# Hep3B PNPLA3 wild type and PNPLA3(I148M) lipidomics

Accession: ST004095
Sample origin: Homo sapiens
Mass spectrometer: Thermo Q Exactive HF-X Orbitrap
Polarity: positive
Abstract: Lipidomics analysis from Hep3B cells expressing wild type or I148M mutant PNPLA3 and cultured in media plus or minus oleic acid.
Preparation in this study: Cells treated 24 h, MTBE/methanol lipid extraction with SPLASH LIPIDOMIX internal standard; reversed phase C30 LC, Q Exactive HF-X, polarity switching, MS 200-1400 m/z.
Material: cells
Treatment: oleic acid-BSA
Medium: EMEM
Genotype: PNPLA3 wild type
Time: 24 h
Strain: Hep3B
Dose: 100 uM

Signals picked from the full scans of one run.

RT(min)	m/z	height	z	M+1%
8.80	1022.662	1.1e6	1	50
8.80	498.451	9.5e5	1	32
8.81	657.593	5.4e6	1	48
8.81	736.490	3.0e6	1	51
8.81	674.619	8.6e5	-	-
8.81	567.457	7.4e5	-	-
8.81	597.487	6.9e5	1	46
8.82	874.543	8.2e5	1	59
8.87	738.529	9.7e5	1	56
8.87	721.502	5.8e5	1	41
8.89	800.519	3.0e6	1	46
8.89	637.624	1.3e6	-	-
8.89	285.242	7.8e5	1	17
8.90	781.545	1.5e6	-	-
8.92	854.569	1.3e6	1	58
8.93	860.609	1.3e6	1	46
8.93	866.590	1.1e6	1	51
8.93	712.526	1.1e6	1	50
8.93	882.590	8.4e5	1	50
8.95	803.521	5.8e6	1	35
8.95	900.559	5.7e6	1	49
8.95	623.503	4.7e6	1	45
8.95	702.506	3.2e6	1	41
8.95	1659.085	2.8e6	1	90
8.95	750.564	2.8e6	1	42
8.95	859.482	1.9e6	1	56
8.95	883.533	1.8e6	1	45
8.95	878.569	1.8e6	1	62
8.95	649.518	1.5e6	1	53
8.95	1496.070	1.3e6	1	91
8.95	865.496	1.2e6	1	52
8.95	722.533	1.2e6	-	-
8.95	1664.039	1.1e6	1	101
8.95	865.570	7.6e5	-	-
8.95	894.585	7.0e5	1	37
8.95	825.583	6.9e5	-	-
8.95	827.540	6.2e5	-	-
8.95	726.506	5.9e5	-	-
8.95	905.515	5.5e5	1	53
8.96	697.525	6.2e6	1	35
8.96	490.461	6.9e5	-	-
8.96	638.627	5.7e5	-	-
8.99	782.496	2.1e6	1	45
8.99	530.454	6.1e5	-	-
9.05	747.680	6.9e5	1	28
9.08	639.582	1.1e6	1	51
9.08	772.549	8.3e5	1	43
9.10	657.592	4.5e6	1	51
9.10	679.575	9.2e5	1	42
9.13	808.512	3.0e6	1	51
9.14	776.578	1.1e6	1	48
9.16	637.624	1.1e6	-	-
9.17	1153.719	1.6e6	1	51
9.17	706.480	1.1e6	1	47
9.17	864.574	9.5e5	1	44
9.17	690.505	8.1e5	-	-
9.17	674.620	6.3e5	1	44
9.19	798.566	1.1e6	1	59
9.19	531.407	6.8e5	1	37
9.21	700.488	5.8e6	1	41
9.21	728.522	5.3e6	-	-
9.21	769.499	1.8e6	1	52
9.22	311.258	6.8e6	1	20
9.22	747.517	4.3e6	1	38
9.22	739.514	1.2e6	1	55
9.23	824.583	1.5e6	1	68
9.23	819.514	1.1e6	1	49
9.25	361.273	3.5e6	1	31
9.25	797.532	2.5e6	1	36
9.25	683.608	2.4e6	1	47
9.25	707.021	7.4e5	-	-
9.25	696.159	7.1e5	-	-
9.25	716.463	6.3e5	-	-
9.26	736.491	8.1e6	1	46
9.26	729.526	2.2e6	-	-
9.28	659.512	9.3e5	1	27
9.30	854.569	4.7e6	1	59
9.30	682.561	7.9e5	1	48
9.30	663.639	5.7e5	-	-
9.31	700.571	6.0e5	-	-
9.32	766.538	5.1e6	1	48
9.34	679.576	5.9e5	-	-
9.36	840.574	7.3e6	1	55
9.36	387.289	3.5e6	1	35
9.36	823.547	2.3e6	1	41
9.36	845.531	1.1e6	1	54
9.36	1010.662	7.3e5	1	71
9.40	942.581	5.8e5	1	57
9.42	337.273	8.0e6	1	22
9.42	773.532	4.9e6	1	47
9.42	826.535	4.8e6	1	49
9.42	900.559	4.0e6	1	54
9.42	623.502	2.8e6	1	47
9.42	883.533	1.4e6	1	48
9.42	720.536	9.3e5	-	-
9.42	717.525	9.2e5	-	-
9.42	817.497	6.1e5	1	36
9.42	842.508	5.6e5	-	-
9.43	795.515	2.0e6	1	50
9.43	784.486	7.6e5	1	69
9.43	634.480	7.6e5	-	-
9.43	812.523	7.6e5	1	73
9.43	848.589	6.8e5	1	38
9.43	621.486	6.6e5	-	-
9.43	724.492	6.4e5	-	-
9.45	880.585	1.3e6	1	64
9.46	816.574	1.3e6	1	47
9.48	716.521	1.6e6	-	-
9.48	874.557	1.5e6	1	51
9.48	698.556	1.2e6	1	39
9.48	363.289	7.3e5	1	27
9.49	727.572	1.6e6	1	48
9.49	794.493	6.4e5	-	-
9.49	705.467	5.7e5	-	-
9.51	776.519	3.0e6	1	45
9.51	742.477	1.9e6	1	40
9.51	710.530	5.9e5	2	67
9.52	748.553	1.7e6	1	56
9.52	699.089	8.4e5	-	-
9.52	710.018	8.2e5	-	-
9.54	931.528	6.1e5	1	82
9.55	763.509	7.6e6	1	28
9.55	926.574	5.4e6	1	54
9.55	649.518	3.3e6	1	54
9.55	909.547	1.6e6	1	60
9.57	750.507	1.4e6	1	60
9.57	682.481	8.2e5	1	44
9.60	704.579	1.6e6	-	-
9.60	708.479	9.3e5	1	38
9.60	704.618	6.2e5	-	-
9.61	677.559	3.5e6	1	50
9.61	830.497	1.4e6	1	50
9.61	566.418	7.4e5	1	45
9.63	712.491	4.9e6	1	40
9.64	662.475	1.3e6	1	43
9.64	700.527	1.2e6	-	-
9.64	608.464	1.1e6	1	33
9.66	524.504	6.4e5	1	43
9.70	856.511	1.3e6	1	63
9.70	925.268	6.3e5	1	72
9.70	924.269	5.6e5	-	-
9.70	888.496	5.5e5	1	81
9.73	726.543	9.9e5	-	-
9.73	798.563	6.7e5	-	-
9.75	676.526	7.7e5	1	49
9.75	369.351	6.8e5	-	-
9.75	730.657	6.0e5	-	-
9.76	788.522	4.8e6	1	46
9.76	803.539	3.7e6	-	-
9.76	881.514	2.1e6	1	46
9.76	1040.672	1.1e6	1	75
9.78	1227.756	3.8e6	1	69
9.78	1244.782	1.8e6	1	57
9.78	1249.738	1.7e6	1	84
9.78	721.586	1.5e6	1	32
9.78	523.472	1.4e6	1	51
9.78	750.563	1.4e6	1	42
9.78	761.533	8.5e5	1	58
9.78	1510.084	8.2e5	1	86
9.78	1589.064	6.9e5	1	85
9.78	760.487	6.5e5	1	57
9.79	711.540	7.0e6	1	40
9.79	734.548	1.1e6	-	-
9.79	712.512	8.7e5	-	-
9.79	780.469	7.9e5	1	54
9.79	766.595	6.8e5	-	-
9.79	1468.038	5.6e5	-	-
9.81	768.492	2.3e6	-	-
9.81	325.273	2.0e6	1	18
9.81	778.561	2.0e6	1	44
9.81	730.477	1.9e6	-	-
9.81	597.488	1.3e6	1	38
9.81	818.507	9.1e5	1	55
9.81	736.546	6.0e5	-	-
9.82	688.491	3.4e6	1	41
9.82	1460.069	1.2e6	1	71
9.82	227.070	8.9e5	-	-
9.82	784.567	5.9e5	-	-
9.84	856.584	4.4e6	1	60
9.84	816.574	4.3e6	1	55
9.84	730.614	2.3e6	1	50
9.84	363.289	2.2e6	1	30
9.84	730.597	1.7e6	1	41
9.84	845.530	7.0e5	-	-
9.84	689.615	6.7e5	-	-
9.84	761.585	5.6e5	-	-
9.85	840.574	7.7e6	1	50
9.85	387.289	3.2e6	1	25
9.85	823.549	2.0e6	1	46
9.85	799.548	1.5e6	1	37
9.85	694.882	5.8e5	-	-
9.85	786.965	5.4e5	-	-
9.87	852.559	7.6e6	1	46
9.87	692.567	2.2e6	-	-
9.87	774.572	2.0e6	1	58
9.87	1615.080	1.9e6	1	96
9.87	736.343	1.7e6	-	-
9.87	724.799	1.7e6	-	-
9.87	838.557	1.6e6	1	52
9.87	725.791	8.3e5	-	-
